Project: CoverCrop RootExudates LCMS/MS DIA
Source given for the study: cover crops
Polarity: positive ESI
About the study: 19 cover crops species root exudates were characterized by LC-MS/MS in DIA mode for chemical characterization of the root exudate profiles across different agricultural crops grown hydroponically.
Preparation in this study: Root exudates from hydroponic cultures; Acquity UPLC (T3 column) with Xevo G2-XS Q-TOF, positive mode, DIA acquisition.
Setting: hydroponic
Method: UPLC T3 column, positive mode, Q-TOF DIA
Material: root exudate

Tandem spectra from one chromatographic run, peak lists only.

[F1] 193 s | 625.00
++++ (over 70%) at m/z 425.143,380.215.
+++ (30 to 70%) at m/z 84.960,495.241,279.094,451.215,201.047,393.246,91.055,112.113,134.097,392.217,379.193,389.178,509.221,174.149,379.100.
++ (10 to 30%) at m/z 511.143,275.147,325.034,100.112,358.269.

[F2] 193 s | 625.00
++++ (over 70%) at m/z 380.215,425.142.
+++ (30 to 70%) at m/z 495.241,279.095,84.960,393.246,451.215,392.216,91.054,201.048,509.223,134.096,112.112,389.180,379.194,174.150,325.035,511.141,115.055,275.146.
++ (10 to 30%) at m/z 98.097,114.092.

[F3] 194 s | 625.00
++++ (over 70%) at m/z 380.215,495.242,425.143,392.217.
+++ (30 to 70%) at m/z 84.960,279.094,393.247,201.047,451.215,91.055,112.113,509.221,134.097,389.179,379.194,174.149,98.097,275.147,511.144,325.034,112.040.
++ (10 to 30%) at m/z 144.102.

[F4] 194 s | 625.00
++++ (over 70%) at m/z 380.215,392.215,84.961,425.142,495.241,279.094,393.245.
+++ (30 to 70%) at m/z 201.048,509.221,91.054,511.145,112.113,134.096,174.149,451.217,98.097,389.178,275.146,112.040,379.194,325.034,115.054.

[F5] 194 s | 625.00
++++ (over 70%) at m/z 392.215,393.246,425.141,511.142,495.241.
+++ (30 to 70%) at m/z 279.093,201.047,380.215,84.960,91.055,112.040,389.180,509.221,275.146,112.112,134.097,451.215,98.098,174.149,379.193,325.035.
++ (10 to 30%) at m/z 115.054.

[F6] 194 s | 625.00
++++ (over 70%) at m/z 511.142.
+++ (30 to 70%) at m/z 393.245,392.215,425.142,495.241,84.960,112.040,380.214,279.093,201.047,91.055,389.177,509.221,112.112.
++ (10 to 30%) at m/z 275.147,325.035,98.097,451.213,190.124,410.226,174.148,134.098.

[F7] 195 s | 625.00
++++ (over 70%) at m/z 511.142.
+++ (30 to 70%) at m/z 425.142,393.246,495.240,392.215,112.040,380.214,279.094,84.960.
++ (10 to 30%) at m/z 389.177,91.054,201.047,509.220,190.123,174.149,112.113,325.034,451.214,512.146,98.097,275.148,134.096.

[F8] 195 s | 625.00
++++ (over 70%) at m/z 511.141.
+++ (30 to 70%) at m/z 393.246,425.142,495.240,380.214,392.215,112.039,279.094.
++ (10 to 30%) at m/z 84.960,389.178,509.220,201.047,91.055,174.149,190.122,325.033,112.112,512.145,451.213,149.024,98.096,317.086.

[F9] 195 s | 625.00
++++ (over 70%) at m/z 511.142,393.245,425.141.
+++ (30 to 70%) at m/z 380.215,495.240,392.214,389.177,84.960,509.220,279.094,112.040,325.034,201.046,91.055,112.112.
++ (10 to 30%) at m/z 204.981,174.149,190.124,149.023,184.074,134.098,385.973.

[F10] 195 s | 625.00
++++ (over 70%) at m/z 425.143,393.246.
+++ (30 to 70%) at m/z 511.144,380.215,392.215,495.241,279.093,389.178,325.033,204.982,509.220,201.047,84.960,184.074,357.019,174.149,91.054,112.112.
++ (10 to 30%) at m/z 385.972,149.024,275.147,115.054.

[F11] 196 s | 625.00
++++ (over 70%) at m/z 425.142.
+++ (30 to 70%) at m/z 393.245,495.241,380.215,392.216,325.034,204.981,509.221.
++ (10 to 30%) at m/z 389.178,279.095,357.019,149.024,174.149,385.972,84.960,91.055,184.074,201.047,511.142,112.112,266.183,115.055.

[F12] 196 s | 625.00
++++ (over 70%) at m/z 425.142.
+++ (30 to 70%) at m/z 393.246.
++ (10 to 30%) at m/z 495.241,325.033,204.981,279.094,357.019,389.178,149.024,380.215,385.972,509.221,426.147,91.055,392.216,201.047,174.149,84.960,112.113,266.183,184.074,115.056.

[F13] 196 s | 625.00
++++ (over 70%) at m/z 425.142.
+++ (30 to 70%) at m/z 393.246.
++ (10 to 30%) at m/z 495.240,325.034,426.146,204.981,385.972,357.019,149.024,389.178,279.094,509.221,91.055,84.960,174.149,380.215,201.047,112.113.
+ (up to 10%) at m/z 115.054,266.182,392.215,232.133.

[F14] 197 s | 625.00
++++ (over 70%) at m/z 425.142.
+++ (30 to 70%) at m/z 393.247.
++ (10 to 30%) at m/z 495.241,204.981,426.145,357.019,325.033,385.972,149.024,174.149,279.094,509.221,91.055,389.178,394.249,201.046,84.960,112.113.
+ (up to 10%) at m/z 380.213,222.149,363.162,115.054.

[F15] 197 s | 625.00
++++ (over 70%) at m/z 393.247,425.142.
++ (10 to 30%) at m/z 325.033,495.240,357.019,204.981,394.248,385.972,149.024,174.148,509.220,279.094,426.146,91.054,84.960,201.047,389.177,363.162,115.054,222.150,112.112.
+ (up to 10%) at m/z 285.095.

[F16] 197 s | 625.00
++++ (over 70%) at m/z 393.247.
+++ (30 to 70%) at m/z 425.142.
++ (10 to 30%) at m/z 495.241,325.034,204.981,394.249,357.020,149.024,385.972,174.149,279.094,509.220,363.162,84.960,91.054,389.178,201.047.
+ (up to 10%) at m/z 222.149,134.097,115.055,255.085,112.112.

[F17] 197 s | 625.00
++++ (over 70%) at m/z 393.247.
++ (10 to 30%) at m/z 325.033,495.240,425.143,204.981,174.148,385.972,357.019,149.023,394.249,363.162,509.220,279.093,389.178,201.047,84.960,255.083,91.054,349.182,134.096,112.113,121.030.

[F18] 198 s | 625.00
++++ (over 70%) at m/z 393.247.
+++ (30 to 70%) at m/z 325.033,495.241,149.023,174.149,363.163,204.981,389.178,357.019,385.972.
++ (10 to 30%) at m/z 279.094,509.221,349.182,255.085,91.054,201.047,84.960,163.100,134.097,394.250,112.112,242.955.

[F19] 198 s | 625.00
++++ (over 70%) at m/z 325.033.
+++ (30 to 70%) at m/z 393.246,495.242,363.164,174.149,349.183,149.024,204.982,201.047,385.972,279.094,509.221,357.020,389.180,255.084,84.960.
++ (10 to 30%) at m/z 91.054,134.097,242.956,222.149,112.112,495.149.

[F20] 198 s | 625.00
++++ (over 70%) at m/z 325.033,349.183.
+++ (30 to 70%) at m/z 174.149,495.241,363.163,149.023,279.093,201.047,255.085,204.982,385.973,91.055,357.019,509.221,242.955.
++ (10 to 30%) at m/z 222.150,111.045,112.113,495.149,621.060,389.177,319.016.

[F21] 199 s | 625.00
++++ (over 70%) at m/z 349.184,325.033.
+++ (30 to 70%) at m/z 363.164,174.149,149.023,495.241,279.094,255.084,91.054,385.973.
++ (10 to 30%) at m/z 357.019,509.221,201.047,204.981,111.045,222.149,242.955,121.088,236.938,319.016,84.960,121.030.

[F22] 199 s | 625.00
++++ (over 70%) at m/z 349.183,325.033.
+++ (30 to 70%) at m/z 363.162,174.149,149.024,495.241,255.084.
++ (10 to 30%) at m/z 204.981,279.094,385.973,357.018,121.089,201.048,91.055,509.221,222.150,111.045,242.955,121.030,350.186,84.960,457.112.

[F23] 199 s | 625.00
++++ (over 70%) at m/z 349.184.
+++ (30 to 70%) at m/z 325.034,363.163,149.024,174.149,204.981.
++ (10 to 30%) at m/z 357.020,255.085,385.972,495.240,121.089,457.114,222.149,350.187,461.200,111.045,509.221,279.094,91.054,201.047,84.960,112.112.

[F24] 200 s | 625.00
++++ (over 70%) at m/z 349.183.
++ (10 to 30%) at m/z 363.163,204.981,357.019,255.084,149.024,385.972,174.149,325.033,495.240,461.200,457.113,121.089,350.187,222.149,617.148,509.220,111.045.
+ (up to 10%) at m/z 279.093,595.168,121.029,91.055.

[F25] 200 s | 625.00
++++ (over 70%) at m/z 349.183.
++ (10 to 30%) at m/z 255.084,461.199,363.163,204.981,357.019,385.972,149.024,174.149,350.187,495.241,121.089,222.149,617.148.
+ (up to 10%) at m/z 457.113,111.045,392.215,121.030,509.221,279.093,325.033,112.113.

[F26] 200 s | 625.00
++++ (over 70%) at m/z 349.183.
++ (10 to 30%) at m/z 461.199,255.084,363.163,350.187,204.981,149.024,121.089,357.019,385.972,174.149,495.241,222.149.
+ (up to 10%) at m/z 121.031,111.044,392.215,509.221,279.094,112.113,201.047,617.147,84.960.

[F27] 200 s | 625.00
++++ (over 70%) at m/z 349.184.
++ (10 to 30%) at m/z 350.187,255.085,121.089,363.163,174.149,149.024.
+ (up to 10%) at m/z 222.149,495.241,461.200,204.981,357.020,385.973,111.045,121.030,279.094,509.220,84.960,392.216,201.047,108.081,112.113.

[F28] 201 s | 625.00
++++ (over 70%) at m/z 349.184.
++ (10 to 30%) at m/z 350.187,255.084,121.089.
+ (up to 10%) at m/z 174.149,363.163,495.241,222.149,149.024,111.045,204.981,279.094,84.960,357.020,461.199,509.221,385.972,121.030,156.139,201.047,365.158,91.054.

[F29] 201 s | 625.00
++++ (over 70%) at m/z 349.184.
++ (10 to 30%) at m/z 350.187,121.089,255.085.
+ (up to 10%) at m/z 174.149,363.163,222.149,495.242,149.023,111.045,84.960,279.093,201.047,509.220,120.082,349.373,87.045,365.158,213.008,157.050,91.055,156.139.

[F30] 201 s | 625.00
++++ (over 70%) at m/z 349.184.
++ (10 to 30%) at m/z 350.187,121.089,255.085.
+ (up to 10%) at m/z 174.149,222.149,363.164,495.242,149.023,111.045,84.960,156.139,349.373,279.094,157.051,509.221,365.157,162.041,87.045,213.008,129.056,351.189.

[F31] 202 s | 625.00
++++ (over 70%) at m/z 349.184.
++ (10 to 30%) at m/z 350.187,121.089,255.085,174.149.
+ (up to 10%) at m/z 222.149,363.163,495.241,149.024,111.045,156.139,84.960,279.094,349.373,365.156,201.047,133.087,213.008,157.051,120.081,129.055,351.191.

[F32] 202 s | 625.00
++++ (over 70%) at m/z 349.184.
++ (10 to 30%) at m/z 350.187,121.089,255.085,174.149.
+ (up to 10%) at m/z 363.163,222.150,495.241,149.024,111.044,156.139,84.960,279.094,349.373,365.157,201.047,87.045,213.008,133.086,157.051,120.081,278.175.

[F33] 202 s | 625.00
++++ (over 70%) at m/z 349.185.
++ (10 to 30%) at m/z 121.089,350.189,255.085,174.150.
+ (up to 10%) at m/z 84.960,363.164,222.150,111.045,87.044,149.024,89.060,71.013,495.244,91.054,98.097,99.008,156.139,129.056,133.087,157.051,365.158.

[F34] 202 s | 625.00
++++ (over 70%) at m/z 349.184.
++ (10 to 30%) at m/z 350.187,121.089,255.085.
+ (up to 10%) at m/z 174.149,363.163,222.149,495.241,111.045,149.024,349.373,84.960,365.157,279.094,87.045,89.060,133.086,156.139,213.008,351.190,245.137,394.230.

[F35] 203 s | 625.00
++++ (over 70%) at m/z 349.184.
++ (10 to 30%) at m/z 350.187,121.089,255.084.
+ (up to 10%) at m/z 363.163,174.149,222.149,495.241,111.045,149.023,349.373,84.960,365.157,279.093,133.086,245.137,213.008,201.047,87.044,157.050,351.189,89.060.

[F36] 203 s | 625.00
++++ (over 70%) at m/z 349.184.
++ (10 to 30%) at m/z 350.187,121.089.
+ (up to 10%) at m/z 255.084,222.150,363.163,174.149,495.242,111.044,349.373,279.095,149.024,84.960,133.087,365.156,201.046,394.231,245.136,87.044,129.056.

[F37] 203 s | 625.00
++++ (over 70%) at m/z 349.184.
++ (10 to 30%) at m/z 121.089,350.187.
+ (up to 10%) at m/z 255.085,222.150,363.163,495.241,111.045,174.149,349.373,279.095,84.960,365.157,120.081,201.047,133.086,149.024,539.270,245.138,351.190,305.158,394.232.

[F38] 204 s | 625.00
++++ (over 70%) at m/z 349.183.
++ (10 to 30%) at m/z 121.089,350.187,363.163,222.149.
+ (up to 10%) at m/z 255.084,111.044,495.241,349.373,174.149,305.157,120.081,365.157,122.094,133.087,84.960,192.139,351.189,279.094,220.134,539.268,149.024.

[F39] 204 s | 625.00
++++ (over 70%) at m/z 349.184.
++ (10 to 30%) at m/z 121.089,350.187,363.163.
+ (up to 10%) at m/z 222.149,255.085,111.044,349.373,305.157,133.086,495.242,365.157,192.140,120.081,174.149,122.094,351.190,84.960,220.133,89.061,279.096.

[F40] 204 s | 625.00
++++ (over 70%) at m/z 349.184.
++ (10 to 30%) at m/z 350.187,121.089,363.163.
+ (up to 10%) at m/z 222.150,255.084,349.373,111.044,365.158,305.157,133.087,192.140,351.189,89.060.

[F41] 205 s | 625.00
++++ (over 70%) at m/z 349.184.
++ (10 to 30%) at m/z 255.084,350.187.
+ (up to 10%) at m/z 174.149,394.231,220.134,111.045,87.044,192.139,539.268,149.024,213.007,84.960,157.050,377.146,495.240,99.008,279.094,201.047,243.088,365.157,245.138.

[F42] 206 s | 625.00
++++ (over 70%) at m/z 349.184.
+++ (30 to 70%) at m/z 255.084,394.231,220.134,192.140.
++ (10 to 30%) at m/z 539.268,243.088,174.149,377.146,84.960,279.094,201.046,495.242,149.024,87.044,112.113,107.061,111.045,136.077,213.008,506.330,350.188.

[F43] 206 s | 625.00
++++ (over 70%) at m/z 394.231,255.084,349.183,220.134.
+++ (30 to 70%) at m/z 192.140,539.266,84.960,174.149,243.088,377.146,279.095,149.024,495.242,107.061,201.047,112.112.
++ (10 to 30%) at m/z 189.139,136.076,347.122,553.247,111.045,506.332.

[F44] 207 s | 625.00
++++ (over 70%) at m/z 394.231,220.134,255.085,192.140.
+++ (30 to 70%) at m/z 539.267,84.960,347.122,149.024,121.090,201.047,107.060,279.095,191.082,349.184,506.331,174.149,553.249,461.200.
++ (10 to 30%) at m/z 136.076,495.241,91.055,112.113.

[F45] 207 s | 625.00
++++ (over 70%) at m/z 394.231,220.134,192.140.
+++ (30 to 70%) at m/z 255.084,347.122,539.266,84.960,279.096,136.076,121.089,107.060,149.024,191.082,461.200,201.047.
++ (10 to 30%) at m/z 112.112,506.330,174.149,553.246,392.213,189.139,111.045.

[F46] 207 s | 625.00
++++ (over 70%) at m/z 192.139,220.133,394.231.
+++ (30 to 70%) at m/z 255.084,539.267,136.076,347.121,84.960,392.214,121.089.
++ (10 to 30%) at m/z 201.047,191.082,279.094,506.331,137.084,107.060,461.200,149.023,162.091,553.247,91.054,206.155.

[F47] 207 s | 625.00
++++ (over 70%) at m/z 192.139,220.134,394.231.
+++ (30 to 70%) at m/z 539.267,255.084,392.214,136.076,121.090.
++ (10 to 30%) at m/z 84.960,287.111,347.122,201.048,506.332,137.083,279.095,107.060,206.154,553.247,162.092,149.024,191.082,433.206.

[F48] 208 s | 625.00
++++ (over 70%) at m/z 394.231,192.139,220.134.
+++ (30 to 70%) at m/z 539.268,287.111,255.084,392.214,121.089,136.076.
++ (10 to 30%) at m/z 84.960,206.154,506.331,279.094,201.047,553.247,433.204,137.084,162.092,107.062,395.235,112.112,111.044.

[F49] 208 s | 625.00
++++ (over 70%) at m/z 394.231.
+++ (30 to 70%) at m/z 220.134,192.140,287.111,539.267,255.084,121.089,206.154,392.214.
++ (10 to 30%) at m/z 84.960,506.332,279.096,136.076,553.247,433.204,201.048,107.061,395.234,91.055,137.082,275.146,112.112.

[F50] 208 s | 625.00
++++ (over 70%) at m/z 394.231,287.111.
+++ (30 to 70%) at m/z 539.267,255.084,192.139,121.089,220.134.
++ (10 to 30%) at m/z 84.960,506.331,206.154,433.206,201.048,279.095,275.146,553.247,107.060,395.234,392.214,417.174,112.113,91.055,136.076.

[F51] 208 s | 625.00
++++ (over 70%) at m/z 394.231,287.110.
+++ (30 to 70%) at m/z 539.268,121.089.
++ (10 to 30%) at m/z 255.084,506.331,84.960,433.205,417.174,275.147,107.060,206.155,553.247,220.134,279.094,201.047,395.234,192.140,91.055,112.112,174.149,222.149.

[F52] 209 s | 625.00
++++ (over 70%) at m/z 394.231,287.111.
+++ (30 to 70%) at m/z 539.269,121.090,107.060.
++ (10 to 30%) at m/z 255.084,417.173,433.204,506.331,84.960,553.248,279.096,201.047,189.139,395.234,275.146,112.113,222.149,91.055,111.045,206.154,174.149.

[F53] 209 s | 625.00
++++ (over 70%) at m/z 287.111,394.231.
+++ (30 to 70%) at m/z 539.267,121.089,107.061.
++ (10 to 30%) at m/z 433.205,255.085,506.331,84.960,189.139,395.235,417.175,279.094,553.248,201.047,112.113,222.149,479.284,229.069,111.045,174.149,91.054.

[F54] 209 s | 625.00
++++ (over 70%) at m/z 394.231,287.111.
+++ (30 to 70%) at m/z 107.061,539.266.
++ (10 to 30%) at m/z 121.089,433.204,189.139,255.084,506.331,395.235,84.960,553.247,201.047,279.095,229.069,222.149,111.044,479.283,288.114,417.175,207.150,184.074.

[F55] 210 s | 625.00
++++ (over 70%) at m/z 394.231,287.110.
++ (10 to 30%) at m/z 107.060,539.266,433.204,395.235,121.089,189.138,506.331,255.084,84.960,553.246,229.069,279.095,288.114.
+ (up to 10%) at m/z 201.047,113.023,266.183,174.148,111.045,114.092,479.283.

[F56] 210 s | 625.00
++++ (over 70%) at m/z 394.232,287.111.
++ (10 to 30%) at m/z 539.268,107.061,433.205,395.235,506.332,189.139,255.085,121.090,229.069,84.960.
+ (up to 10%) at m/z 279.095,201.048,553.247,288.114,114.092,113.024,266.183,111.045,303.143,112.112.

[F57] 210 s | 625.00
++++ (over 70%) at m/z 394.231,287.111.
++ (10 to 30%) at m/z 539.267,433.204,395.235,107.061,506.331,229.069,84.960,255.084,189.139,121.089,553.247,201.047.
+ (up to 10%) at m/z 279.094,113.024,112.113,288.114,114.092,266.184,91.054,206.155.

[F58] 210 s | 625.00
++++ (over 70%) at m/z 394.231,287.110.
+++ (30 to 70%) at m/z 539.267.
++ (10 to 30%) at m/z 433.204,506.331,395.234,229.069,84.960,255.083,279.096,288.114,553.247,107.060,113.024.
+ (up to 10%) at m/z 121.088,112.112,201.047,91.054,289.161,95.086,206.155,103.054.

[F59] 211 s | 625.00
++++ (over 70%) at m/z 287.111,394.231.
+++ (30 to 70%) at m/z 539.268.
++ (10 to 30%) at m/z 433.205,506.331,229.069,395.234,84.960,255.083,279.095,288.114,113.024,553.247,201.047,121.090.
+ (up to 10%) at m/z 91.055,103.055,112.112,289.163,539.177,95.086,319.173.

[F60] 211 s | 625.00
++++ (over 70%) at m/z 287.111,394.231.
+++ (30 to 70%) at m/z 539.267.
++ (10 to 30%) at m/z 433.204,506.331,229.069,395.234,84.960,553.247,113.024,288.115,201.048,255.082,539.176,279.094.
+ (up to 10%) at m/z 91.054,407.263,112.113,95.086,174.148,103.054,289.161.

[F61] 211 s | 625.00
++++ (over 70%) at m/z 287.110.
+++ (30 to 70%) at m/z 394.231.
++ (10 to 30%) at m/z 539.267,506.333,229.069,433.204,84.960,288.114,395.234,113.024,553.247,201.047.
+ (up to 10%) at m/z 319.173,112.113,255.082,279.094,91.055,539.175,289.164,174.149,114.092,407.262.

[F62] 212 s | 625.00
++++ (over 70%) at m/z 287.111.
+++ (30 to 70%) at m/z 394.231.
++ (10 to 30%) at m/z 539.268,229.069,433.205,506.331,288.114,279.096,84.960,395.234,113.024,201.048.
+ (up to 10%) at m/z 553.246,112.112,289.162,114.092,91.054,319.172,303.142,174.149,255.084,407.189.

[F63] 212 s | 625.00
++++ (over 70%) at m/z 287.110.
+++ (30 to 70%) at m/z 394.231.
++ (10 to 30%) at m/z 539.267,229.069,433.204,506.331,288.114,279.096,113.024,84.960.
+ (up to 10%) at m/z 201.047,395.234,553.247,112.113,289.162,91.055,319.173,303.141,162.042,174.149,407.187,152.070.
